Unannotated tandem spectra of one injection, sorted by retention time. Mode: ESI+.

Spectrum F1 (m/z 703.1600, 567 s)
	pic 87.0495 / 31
	pic 89.0648 / 19
	pic 108.0906 / 24
	pic 115.0795 / 33
	pic 117.0958 / 51
	pic 133.0890 / 33
	pic 157.1268 / 31
	pic 175.1360 / 29
	pic 177.1154 / 23
	pic 184.0764 / 100
	pic 349.1865 / 18
	pic 363.1991 / 16
	pic 411.2313 / 17
	pic 447.2899 / 31
	pic 648.1064 / 17
	pic 648.4396 / 21
	pic 648.7543 / 23
	pic 649.4288 / 16
	pic 667.4254 / 18
	pic 679.4554 / 19
	pic 700.1229 / 41
	pic 700.4455 / 46
	pic 700.7836 / 39
	pic 701.4338 / 36

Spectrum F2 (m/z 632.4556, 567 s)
	pic 89.0645 / 21
	pic 99.0853 / 18
	pic 117.0945 / 77
	pic 133.0898 / 44
	pic 157.1264 / 22
	pic 175.1364 / 52
	pic 177.1185 / 22
	pic 186.1282 / 18
	pic 233.1810 / 30
	pic 305.1602 / 18
	pic 313.2036 / 31
	pic 331.2119 / 26
	pic 363.2011 / 23
	pic 367.2249 / 25
	pic 389.2536 / 64
	pic 409.2684 / 20
	pic 425.2655 / 23
	pic 438.2923 / 18
	pic 447.2903 / 49
	pic 454.2874 / 31
	pic 483.3071 / 19
	pic 505.3347 / 27
	pic 563.3773 / 24
	pic 621.4227 / 17
	pic 629.4073 / 100
	pic 629.7446 / 95
	pic 630.0778 / 95
	pic 630.4163 / 49

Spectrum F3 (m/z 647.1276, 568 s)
	pic 99.0847 / 34
	pic 117.0960 / 52
	pic 133.0886 / 20
	pic 175.1360 / 47
	pic 186.1288 / 20
	pic 233.1774 / 39
	pic 313.1986 / 27
	pic 331.2101 / 38
	pic 360.2153 / 28
	pic 389.2497 / 38
	pic 418.2552 / 21
	pic 438.2917 / 25
	pic 447.2952 / 49
	pic 448.2968 / 20
	pic 467.3037 / 22
	pic 476.2959 / 41
	pic 505.3337 / 58
	pic 534.3527 / 21
	pic 563.3784 / 35
	pic 621.4197 / 37
	pic 624.7482 / 60
	pic 625.0873 / 51
	pic 625.4177 / 25
	pic 643.7466 / 32
	pic 644.0852 / 100
	pic 644.4146 / 83
	pic 644.7551 / 58
	pic 645.0886 / 35

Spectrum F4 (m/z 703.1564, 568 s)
	pic 87.0483 / 33
	pic 89.0624 / 16
	pic 99.0840 / 22
	pic 115.0777 / 23
	pic 117.0951 / 60
	pic 133.0899 / 28
	pic 157.1254 / 26
	pic 175.1359 / 35
	pic 184.0756 / 100
	pic 233.1754 / 28
	pic 389.2528 / 18
	pic 405.2477 / 25
	pic 447.2942 / 20
	pic 468.3051 / 17
	pic 477.3026 / 17
	pic 563.3682 / 21
	pic 648.1156 / 28
	pic 648.4496 / 17
	pic 648.7659 / 18
	pic 649.0897 / 19
	pic 685.4540 / 17
	pic 695.4614 / 20
	pic 697.4438 / 19
	pic 699.4549 / 17
	pic 699.9823 / 16
	pic 700.1082 / 29
	pic 700.4419 / 37
	pic 700.7825 / 17

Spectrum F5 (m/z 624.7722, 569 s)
	pic 87.0484 / 2
	pic 115.0783 / 3
	pic 117.0947 / 4
	pic 175.1334 / 2
	pic 389.2533 / 3
	pic 447.2918 / 3
	pic 477.9892 / 4
	pic 540.0059 / 9
	pic 541.0048 / 2
	pic 558.0148 / 5
	pic 621.4127 / 3
	pic 622.0291 / 100
	pic 622.4248 / 2
	pic 623.0345 / 15

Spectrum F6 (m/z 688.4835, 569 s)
	pic 87.0481 / 35
	pic 89.0621 / 15
	pic 115.0791 / 25
	pic 117.0947 / 40
	pic 133.0901 / 34
	pic 157.1266 / 24
	pic 175.1371 / 22
	pic 177.1148 / 17
	pic 197.1199 / 15
	pic 221.1428 / 19
	pic 233.1784 / 21
	pic 319.1747 / 18
	pic 389.2456 / 14
	pic 447.2562 / 16
	pic 505.2947 / 17
	pic 595.3625 / 14
	pic 621.4113 / 16
	pic 641.4146 / 13
	pic 679.4550 / 15
	pic 684.9634 / 78
	pic 685.2094 / 92
	pic 685.4540 / 100
	pic 685.7144 / 35
	pic 685.7716 / 63
	pic 685.9625 / 33
	pic 686.1024 / 40
	pic 686.4562 / 30
	pic 686.7639 / 20

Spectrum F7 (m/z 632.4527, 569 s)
	pic 89.0657 / 27
	pic 99.0852 / 27
	pic 108.0893 / 40
	pic 117.0950 / 74
	pic 133.0904 / 43
	pic 157.1078 / 24
	pic 175.1350 / 56
	pic 186.1272 / 33
	pic 363.2001 / 28
	pic 371.2442 / 30
	pic 389.2549 / 60
	pic 396.2404 / 23
	pic 409.2683 / 32
	pic 421.2459 / 34
	pic 425.2646 / 36
	pic 438.2885 / 25
	pic 447.2962 / 91
	pic 505.3356 / 54
	pic 563.3747 / 34
	pic 610.0801 / 25
	pic 610.4019 / 25
	pic 621.4121 / 61
	pic 629.0731 / 31
	pic 629.4109 / 98
	pic 629.7441 / 88
	pic 630.0803 / 100
	pic 630.4090 / 24
	pic 630.7477 / 28

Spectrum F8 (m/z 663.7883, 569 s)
	pic 87.0479 / 29
	pic 89.0641 / 25
	pic 115.0796 / 37
	pic 117.0954 / 100
	pic 132.1066 / 25
	pic 133.0883 / 30
	pic 175.1351 / 53
	pic 233.1771 / 22
	pic 331.2085 / 22
	pic 389.2542 / 37
	pic 432.2813 / 22
	pic 447.2902 / 58
	pic 461.2855 / 25
	pic 496.3280 / 24
	pic 505.3305 / 34
	pic 519.3292 / 23
	pic 563.3848 / 33
	pic 621.4113 / 35
	pic 639.4282 / 31
	pic 639.7579 / 29
	pic 640.0955 / 32
	pic 660.1987 / 41
	pic 660.4468 / 32
	pic 660.9254 / 50
	pic 661.1785 / 49
	pic 661.4473 / 82
	pic 661.6861 / 28
	pic 661.9478 / 35

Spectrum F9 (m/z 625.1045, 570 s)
	pic 115.0793 / 2
	pic 117.0953 / 5
	pic 157.1258 / 2
	pic 389.2529 / 3
	pic 393.9717 / 2
	pic 447.2949 / 3
	pic 455.9860 / 2
	pic 477.9937 / 4
	pic 505.3392 / 3
	pic 540.0073 / 12
	pic 558.0168 / 3
	pic 563.3749 / 2
	pic 621.4195 / 3
	pic 622.0299 / 100
	pic 623.0331 / 20

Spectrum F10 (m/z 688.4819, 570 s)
	pic 87.0485 / 19
	pic 89.0641 / 16
	pic 99.0841 / 20
	pic 115.0788 / 18
	pic 117.0959 / 49
	pic 133.0902 / 15
	pic 157.1246 / 28
	pic 175.1361 / 24
	pic 177.1179 / 14
	pic 233.1784 / 21
	pic 403.2529 / 17
	pic 526.3425 / 16
	pic 535.3397 / 16
	pic 563.3832 / 17
	pic 593.3804 / 14
	pic 621.4044 / 19
	pic 637.4142 / 18
	pic 667.4232 / 15
	pic 684.9616 / 78
	pic 685.2144 / 83
	pic 685.4631 / 100
	pic 685.7142 / 50
	pic 685.7725 / 35
	pic 685.9560 / 23
	pic 686.0981 / 23
	pic 686.4419 / 20
	pic 686.7142 / 16
	pic 686.7651 / 20

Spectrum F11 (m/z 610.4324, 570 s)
	pic 87.0487 / 75
	pic 99.0840 / 31
	pic 108.0896 / 31
	pic 115.0784 / 79
	pic 117.0950 / 100
	pic 133.0885 / 49
	pic 157.1265 / 93
	pic 175.1379 / 45
	pic 233.1787 / 49
	pic 313.2051 / 45
	pic 319.1756 / 33
	pic 371.2486 / 37
	pic 377.2196 / 50
	pic 389.2491 / 78
	pic 429.2857 / 32
	pic 447.2900 / 57
	pic 493.2971 / 30
	pic 505.3342 / 67
	pic 506.3393 / 35
	pic 551.3472 / 33
	pic 563.3745 / 41
	pic 607.3941 / 40

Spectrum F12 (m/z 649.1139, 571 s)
	pic 89.0641 / 28
	pic 99.0852 / 26
	pic 108.0904 / 30
	pic 115.0791 / 25
	pic 117.0960 / 100
	pic 133.0903 / 41
	pic 175.1368 / 42
	pic 177.1186 / 28
	pic 233.1770 / 40
	pic 331.2125 / 32
	pic 371.2419 / 33
	pic 380.2500 / 35
	pic 389.2469 / 65
	pic 438.2870 / 26
	pic 447.2917 / 71
	pic 505.3345 / 64
	pic 563.3727 / 32
	pic 621.4196 / 44
	pic 624.7488 / 44
	pic 625.0862 / 41
	pic 625.4143 / 42
	pic 629.7577 / 27
	pic 630.1005 / 28
	pic 646.4186 / 54
	pic 646.6655 / 40
	pic 647.4352 / 66

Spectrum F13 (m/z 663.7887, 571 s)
	pic 81.0354 / 8
	pic 89.0637 / 22
	pic 99.0826 / 14
	pic 103.0423 / 8
	pic 117.0959 / 25
	pic 133.0904 / 13
	pic 157.1255 / 18
	pic 175.1380 / 28
	pic 177.1176 / 10
	pic 233.1797 / 14
	pic 388.2303 / 8
	pic 389.2524 / 13
	pic 432.2703 / 10
	pic 446.2867 / 14
	pic 447.2984 / 16
	pic 461.2961 / 9
	pic 490.3170 / 11
	pic 504.3162 / 8
	pic 505.3365 / 14
	pic 563.3861 / 10
	pic 610.4099 / 8
	pic 660.4418 / 10
	pic 660.9303 / 30
	pic 661.1819 / 77
	pic 661.4340 / 100
	pic 661.6827 / 36
	pic 661.9434 / 27
	pic 662.1885 / 13

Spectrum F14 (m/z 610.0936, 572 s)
	pic 87.0473 / 78
	pic 99.0849 / 30
	pic 115.0790 / 62
	pic 117.0941 / 100
	pic 157.1262 / 38
	pic 164.9248 / 50
	pic 175.1375 / 46
	pic 184.8915 / 30
	pic 186.1290 / 42
	pic 371.2463 / 32
	pic 377.2144 / 49
	pic 389.2505 / 84
	pic 410.2614 / 38
	pic 435.2577 / 32
	pic 447.2961 / 77
	pic 467.3047 / 32
	pic 493.2953 / 46
	pic 505.3347 / 53
	pic 551.3443 / 34
	pic 563.3813 / 46

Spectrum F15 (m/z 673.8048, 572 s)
	pic 87.0481 / 17
	pic 89.0663 / 13
	pic 108.0891 / 13
	pic 115.0802 / 26
	pic 117.0950 / 35
	pic 133.0899 / 13
	pic 157.1275 / 20
	pic 175.1388 / 21
	pic 177.1193 / 13
	pic 233.1761 / 11
	pic 391.2336 / 10
	pic 405.2522 / 10
	pic 468.3083 / 10
	pic 505.3425 / 10
	pic 509.2888 / 9
	pic 619.4066 / 9
	pic 625.3768 / 11
	pic 637.4105 / 10
	pic 670.4506 / 14
	pic 670.6946 / 15
	pic 670.7604 / 21
	pic 670.9518 / 11
	pic 671.0906 / 19
	pic 671.2030 / 10
	pic 671.4379 / 24
	pic 671.9377 / 62
	pic 672.1854 / 100

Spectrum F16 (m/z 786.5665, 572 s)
	pic 99.0849 / 67
	pic 108.0889 / 33
	pic 115.0784 / 58
	pic 117.0952 / 95
	pic 157.1233 / 39
	pic 175.1367 / 66
	pic 186.1281 / 56
	pic 233.1785 / 62
	pic 331.2092 / 38
	pic 389.2504 / 71
	pic 447.2970 / 100
	pic 448.2981 / 38
	pic 505.3390 / 73
	pic 563.3751 / 78
	pic 621.4219 / 53
	pic 679.4634 / 64
	pic 726.8150 / 45
	pic 727.1400 / 58
	pic 727.4746 / 32
	pic 727.8090 / 32
	pic 732.1500 / 67
	pic 732.4976 / 76
	pic 737.5026 / 43
	pic 764.1953 / 37
	pic 766.1718 / 66
	pic 766.5045 / 71
	pic 766.8407 / 58
	pic 767.1744 / 38

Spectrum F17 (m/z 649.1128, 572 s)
	pic 87.0481 / 57
	pic 99.0853 / 24
	pic 108.0900 / 25
	pic 115.0792 / 33
	pic 117.0950 / 100
	pic 133.0891 / 73
	pic 157.1278 / 27
	pic 175.1372 / 45
	pic 177.1217 / 24
	pic 264.8466 / 27
	pic 313.2004 / 25
	pic 331.2128 / 25
	pic 389.2490 / 47
	pic 410.2501 / 33
	pic 447.2894 / 73
	pic 461.2838 / 24
	pic 477.3108 / 24
	pic 505.3372 / 59
	pic 545.3801 / 22
	pic 624.7566 / 31
	pic 647.4317 / 61

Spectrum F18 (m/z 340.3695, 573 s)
	pic 88.0808 / 100

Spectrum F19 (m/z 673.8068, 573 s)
	pic 87.0470 / 33
	pic 89.0640 / 27
	pic 99.0847 / 43
	pic 108.0898 / 35
	pic 115.0789 / 45
	pic 117.0953 / 55
	pic 133.0907 / 33
	pic 157.1281 / 28
	pic 175.1362 / 59
	pic 197.1232 / 21
	pic 233.1788 / 27
	pic 349.1868 / 24
	pic 377.2191 / 19
	pic 389.2486 / 26
	pic 418.2576 / 21
	pic 447.2964 / 35
	pic 477.3028 / 27
	pic 505.3252 / 23
	pic 509.2972 / 19
	pic 621.4186 / 27
	pic 670.4521 / 20
	pic 670.7595 / 42
	pic 671.0922 / 25
	pic 671.4256 / 19
	pic 671.9329 / 88
	pic 672.1890 / 100

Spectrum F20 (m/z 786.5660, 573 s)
	pic 87.0483 / 31
	pic 99.0845 / 34
	pic 115.0804 / 33
	pic 117.0954 / 70
	pic 133.0892 / 26
	pic 157.1246 / 42
	pic 175.1370 / 100
	pic 186.1270 / 46
	pic 233.1779 / 49
	pic 313.2013 / 52
	pic 331.2155 / 30
	pic 389.2519 / 68
	pic 447.2957 / 90
	pic 505.3395 / 80
	pic 563.3781 / 72
	pic 621.4199 / 61
	pic 679.4577 / 56
	pic 727.1415 / 38
	pic 727.4739 / 41
	pic 732.4890 / 27
	pic 737.5073 / 38
	pic 764.5284 / 27
	pic 764.8623 / 34
	pic 766.1871 / 77
	pic 766.5117 / 99
	pic 766.8474 / 60
	pic 767.1698 / 25
	pic 783.1652 / 24

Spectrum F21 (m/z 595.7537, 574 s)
	pic 99.0844 / 7
	pic 108.0901 / 21
	pic 115.0788 / 11
	pic 116.0866 / 6
	pic 117.0940 / 18
	pic 133.0869 / 7
	pic 142.9423 / 100
	pic 144.9393 / 10
	pic 157.1262 / 13
	pic 175.1379 / 12
	pic 233.1779 / 11
	pic 331.2068 / 7
	pic 371.2480 / 6
	pic 380.2547 / 7
	pic 389.2526 / 13
	pic 391.2356 / 10
	pic 405.2529 / 8
	pic 447.2978 / 14
	pic 463.2947 / 6
	pic 505.3346 / 17
	pic 507.3186 / 10
	pic 511.2821 / 7
	pic 521.3310 / 7
	pic 545.3524 / 6
	pic 563.3781 / 9
	pic 592.3847 / 7

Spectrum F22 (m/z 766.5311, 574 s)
	pic 81.0366 / 2
	pic 87.0491 / 5
	pic 99.0853 / 8
	pic 108.0902 / 8
	pic 115.0794 / 6
	pic 117.0957 / 18
	pic 133.0909 / 3
	pic 137.1099 / 6
	pic 157.1263 / 11
	pic 166.1319 / 5
	pic 175.1360 / 14
	pic 176.1410 / 3
	pic 177.1193 / 3
	pic 195.1512 / 3
	pic 233.1782 / 8
	pic 313.2001 / 3
	pic 389.2556 / 3
	pic 447.2946 / 3
	pic 467.3100 / 3
	pic 505.3329 / 3
	pic 679.4625 / 4
	pic 706.8128 / 3
	pic 712.1369 / 3
	pic 712.4696 / 4
	pic 764.1950 / 70
	pic 764.5289 / 100
	pic 764.8640 / 68
	pic 765.0111 / 3

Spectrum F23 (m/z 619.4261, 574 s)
	pic 99.0838 / 13
	pic 108.0898 / 13
	pic 115.0787 / 13
	pic 117.0951 / 35
	pic 133.0915 / 12
	pic 157.1076 / 11
	pic 157.1257 / 23
	pic 175.1366 / 16
	pic 313.2003 / 14
	pic 331.9586 / 12
	pic 389.2545 / 23
	pic 393.9688 / 26
	pic 403.2578 / 14
	pic 409.2652 / 14
	pic 413.9806 / 12
	pic 415.9762 / 14
	pic 447.2945 / 32
	pic 455.9873 / 24
	pic 475.9891 / 20
	pic 477.9901 / 30
	pic 490.3131 / 11
	pic 505.3373 / 17
	pic 540.0070 / 100
	pic 541.0101 / 11
	pic 558.0149 / 41
	pic 563.3690 / 17
	pic 595.3998 / 11
	pic 617.4323 / 14

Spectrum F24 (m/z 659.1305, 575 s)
	pic 87.0485 / 46
	pic 89.0637 / 46
	pic 99.0849 / 66
	pic 108.0894 / 30
	pic 115.0802 / 48
	pic 117.0946 / 100
	pic 133.0905 / 42
	pic 157.1271 / 42
	pic 175.1370 / 98
	pic 233.1787 / 35
	pic 313.2010 / 28
	pic 389.2568 / 36
	pic 391.2303 / 35
	pic 403.2500 / 29
	pic 405.2454 / 28
	pic 447.2944 / 43
	pic 505.3383 / 55
	pic 523.3179 / 37
	pic 563.3746 / 31
	pic 639.3989 / 29
	pic 655.7467 / 30
	pic 655.9484 / 30
	pic 656.0869 / 33
	pic 656.4316 / 33

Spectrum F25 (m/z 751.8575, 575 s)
	pic 87.0487 / 59
	pic 99.0858 / 40
	pic 108.0897 / 66
	pic 115.0800 / 36
	pic 117.0947 / 98
	pic 133.0896 / 40
	pic 137.1107 / 31
	pic 157.1255 / 61
	pic 175.1364 / 100
	pic 186.1288 / 23
	pic 215.1502 / 25
	pic 233.1785 / 47
	pic 389.2481 / 25
	pic 409.2731 / 20
	pic 447.2934 / 39
	pic 505.3380 / 38
	pic 563.3708 / 22
	pic 621.4166 / 27
	pic 679.4578 / 34
	pic 692.8078 / 22
	pic 697.4540 / 42
	pic 697.7861 / 36
	pic 698.1307 / 24
	pic 737.4948 / 22
	pic 748.1607 / 19
	pic 748.8049 / 21
	pic 749.1355 / 21
	pic 750.0046 / 19

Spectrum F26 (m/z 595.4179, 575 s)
	pic 87.0468 / 8
	pic 99.0875 / 5
	pic 108.0907 / 4
	pic 115.0808 / 5
	pic 117.0949 / 12
	pic 137.1098 / 5
	pic 142.9428 / 100
	pic 157.1268 / 10
	pic 175.1347 / 12
	pic 233.1801 / 8
	pic 313.2017 / 4
	pic 389.2511 / 20
	pic 391.2319 / 5
	pic 402.2417 / 8
	pic 447.2924 / 11
	pic 460.2760 / 5
	pic 487.3199 / 5
	pic 491.2816 / 5
	pic 505.3437 / 4
	pic 511.2804 / 6
	pic 563.3762 / 9
	pic 591.8968 / 5
	pic 592.1356 / 6
	pic 592.3744 / 4

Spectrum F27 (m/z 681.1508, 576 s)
	pic 87.0494 / 23
	pic 115.0792 / 23
	pic 117.0961 / 59
	pic 133.0907 / 32
	pic 142.9425 / 68
	pic 157.1263 / 30
	pic 175.1367 / 39
	pic 380.2469 / 27
	pic 382.2321 / 24
	pic 389.2524 / 22
	pic 393.2076 / 32
	pic 440.2700 / 35
	pic 447.2926 / 50
	pic 498.3061 / 27
	pic 505.3362 / 47
	pic 563.3736 / 26
	pic 567.3392 / 21
	pic 621.4200 / 23
	pic 658.7703 / 40
	pic 659.1105 / 69
	pic 659.4377 / 26
	pic 677.4413 / 22
	pic 677.7465 / 48
	pic 678.1050 / 100
	pic 678.4437 / 95
	pic 678.7753 / 51
	pic 679.1177 / 25
	pic 679.4548 / 58

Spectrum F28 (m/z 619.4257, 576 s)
	pic 81.0365 / 11
	pic 87.0498 / 13
	pic 115.0818 / 11
	pic 117.0958 / 28
	pic 133.0897 / 13
	pic 137.1092 / 10
	pic 172.0978 / 10
	pic 175.1358 / 18
	pic 177.1178 / 12
	pic 233.1780 / 15
	pic 380.2492 / 11
	pic 389.2539 / 18
	pic 395.2449 / 13
	pic 413.9851 / 10
	pic 415.9720 / 10
	pic 447.2946 / 19
	pic 455.9845 / 18
	pic 475.9923 / 20
	pic 477.9908 / 31
	pic 505.3331 / 11
	pic 540.0073 / 100
	pic 540.9977 / 13
	pic 558.0168 / 41
	pic 600.0770 / 14
	pic 600.4159 / 10
	pic 616.9015 / 11
	pic 617.1541 / 18
	pic 617.4171 / 21

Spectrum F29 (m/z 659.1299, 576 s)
	pic 87.0495 / 60
	pic 99.0842 / 36
	pic 108.0908 / 35
	pic 115.0794 / 43
	pic 117.0944 / 100
	pic 157.1274 / 44
	pic 175.1367 / 78
	pic 177.1136 / 32
	pic 233.1770 / 40
	pic 349.1874 / 32
	pic 389.2543 / 47
	pic 407.2268 / 26
	pic 421.2386 / 28
	pic 425.2633 / 25
	pic 447.2937 / 58
	pic 505.3397 / 53
	pic 523.3140 / 32
	pic 563.3765 / 39
	pic 581.3538 / 34
	pic 621.4204 / 29
	pic 639.4009 / 38
	pic 656.4224 / 33
	pic 657.4193 / 31

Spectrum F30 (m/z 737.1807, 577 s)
	pic 87.0484 / 70
	pic 99.0835 / 48
	pic 115.0802 / 33
	pic 117.0951 / 91
	pic 133.0894 / 50
	pic 144.0803 / 32
	pic 157.1257 / 54
	pic 175.1366 / 56
	pic 177.1189 / 31
	pic 233.1762 / 40
	pic 380.2478 / 40
	pic 389.2549 / 46
	pic 409.2670 / 29
	pic 417.2654 / 29
	pic 438.2931 / 38
	pic 447.2843 / 35
	pic 548.3634 / 29
	pic 563.3683 / 40
	pic 651.4293 / 30
	pic 682.7810 / 44
	pic 683.1169 / 74
	pic 683.4424 / 38
	pic 696.2151 / 34
	pic 696.4636 / 29
	pic 697.4352 / 37
	pic 734.1310 / 46
	pic 734.4647 / 58
	pic 735.4999 / 100

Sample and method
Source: Mus musculus
Mass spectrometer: impact
Latitude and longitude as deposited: 32.84 N, 117.26 W
Time: day 35 post-infection
Health: healthy
Method: LC-MS C18 positive ESI, maXis Impact
Infection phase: post
Material: feces
Extract: 50% methanol
Treatment: uninfected control
Tags: Chagas, fecal, Trypanosoma cruzi
